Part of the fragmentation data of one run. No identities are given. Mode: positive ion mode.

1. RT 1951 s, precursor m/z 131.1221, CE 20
| m/z | rel. int. |
|---|---|
| 86.1005 | 999 |

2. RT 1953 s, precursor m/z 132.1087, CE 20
| m/z | rel. int. |
|---|---|
| 86.1003 | 999 |

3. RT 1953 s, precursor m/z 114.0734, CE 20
| m/z | rel. int. |
|---|---|
| 70.0683 | 512 |
| 114.0715 | 999 |

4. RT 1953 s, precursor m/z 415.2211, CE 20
| m/z | rel. int. |
|---|---|
| 119.0910 | 999 |

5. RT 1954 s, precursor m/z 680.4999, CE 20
| m/z | rel. int. |
|---|---|
| 607.4025 | 260 |
| 608.4033 | 136 |
| 663.4648 | 999 |
| 664.4673 | 632 |
| 665.4711 | 135 |

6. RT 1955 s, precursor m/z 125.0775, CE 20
| m/z | rel. int. |
|---|---|
| 125.0762 | 999 |

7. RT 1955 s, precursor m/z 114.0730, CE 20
| m/z | rel. int. |
|---|---|
| 70.0686 | 775 |
| 114.0717 | 999 |

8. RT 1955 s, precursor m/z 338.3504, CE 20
| m/z | rel. int. |
|---|---|
| 90.0592 | 999 |
| 338.3489 | 881 |

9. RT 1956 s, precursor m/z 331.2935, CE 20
| m/z | rel. int. |
|---|---|
| 91.0580 | 999 |
| 149.0285 | 681 |

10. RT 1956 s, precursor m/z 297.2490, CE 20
| m/z | rel. int. |
|---|---|
| 87.0477 | 999 |

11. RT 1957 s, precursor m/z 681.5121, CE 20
| m/z | rel. int. |
|---|---|
| 607.4041 | 190 |
| 608.4089 | 100 |
| 663.4677 | 999 |
| 664.4692 | 628 |
| 665.4743 | 119 |

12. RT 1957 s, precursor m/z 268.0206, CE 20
| m/z | rel. int. |
|---|---|
| 223.9825 | 557 |
| 241.9942 | 484 |
| 250.9946 | 999 |
| 251.9901 | 322 |

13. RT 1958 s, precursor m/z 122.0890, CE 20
| m/z | rel. int. |
|---|---|
| 122.1014 | 999 |

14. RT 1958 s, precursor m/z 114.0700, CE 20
| m/z | rel. int. |
|---|---|
| 70.0682 | 669 |
| 114.0708 | 999 |

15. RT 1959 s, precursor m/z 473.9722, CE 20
| m/z | rel. int. |
|---|---|
| 473.9658 | 999 |

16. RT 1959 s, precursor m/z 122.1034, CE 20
| m/z | rel. int. |
|---|---|
| 122.1012 | 999 |

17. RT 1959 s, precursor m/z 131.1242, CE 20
| m/z | rel. int. |
|---|---|
| 86.0998 | 999 |
| 89.0742 | 355 |

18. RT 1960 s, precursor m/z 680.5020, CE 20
| m/z | rel. int. |
|---|---|
| 607.4083 | 182 |
| 608.4089 | 101 |
| 663.4642 | 999 |
| 664.4658 | 475 |
| 665.4755 | 102 |

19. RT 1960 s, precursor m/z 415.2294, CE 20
| m/z | rel. int. |
|---|---|
| 119.0903 | 999 |

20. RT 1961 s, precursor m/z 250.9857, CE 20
| m/z | rel. int. |
|---|---|
| 196.9721 | 705 |
| 223.9831 | 999 |
| 241.9931 | 805 |

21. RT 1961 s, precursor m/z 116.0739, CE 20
| m/z | rel. int. |
|---|---|
| 70.0682 | 337 |
| 72.0844 | 999 |

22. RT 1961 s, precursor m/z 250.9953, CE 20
| m/z | rel. int. |
|---|---|
| 196.9723 | 644 |
| 223.9830 | 936 |
| 241.9946 | 999 |
| 250.9936 | 427 |

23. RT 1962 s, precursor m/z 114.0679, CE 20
| m/z | rel. int. |
|---|---|
| 70.0688 | 439 |
| 114.0715 | 999 |

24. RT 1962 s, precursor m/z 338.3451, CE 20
| m/z | rel. int. |
|---|---|
| 90.0588 | 865 |
| 338.3484 | 999 |

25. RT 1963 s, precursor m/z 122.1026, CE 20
| m/z | rel. int. |
|---|---|
| 122.1014 | 999 |

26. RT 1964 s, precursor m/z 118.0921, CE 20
| m/z | rel. int. |
|---|---|
| 72.0844 | 999 |

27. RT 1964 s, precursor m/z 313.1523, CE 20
| m/z | rel. int. |
|---|---|
| 91.0584 | 999 |
| 149.0291 | 329 |
| 311.2119 | 351 |

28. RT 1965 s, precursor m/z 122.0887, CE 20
| m/z | rel. int. |
|---|---|
| 122.1015 | 999 |

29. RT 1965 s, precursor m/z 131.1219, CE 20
| m/z | rel. int. |
|---|---|
| 86.1009 | 999 |
| 131.1227 | 501 |

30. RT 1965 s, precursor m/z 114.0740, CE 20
| m/z | rel. int. |
|---|---|
| 70.0682 | 970 |
| 114.0710 | 999 |

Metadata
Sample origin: Homo sapiens
Mass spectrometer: Bruker Impact II QqTOF
Sample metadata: clinical group: compensated NAFLD-related cirrhosis; material: serum; method: HILIC; SeQuant ZIC-pHILIC Column; Bruker Impact II QqTOF; chromatography: HILIC; SeQuant ZIC-pHILIC Column
Data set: Cirrhosis-related metabolomics study
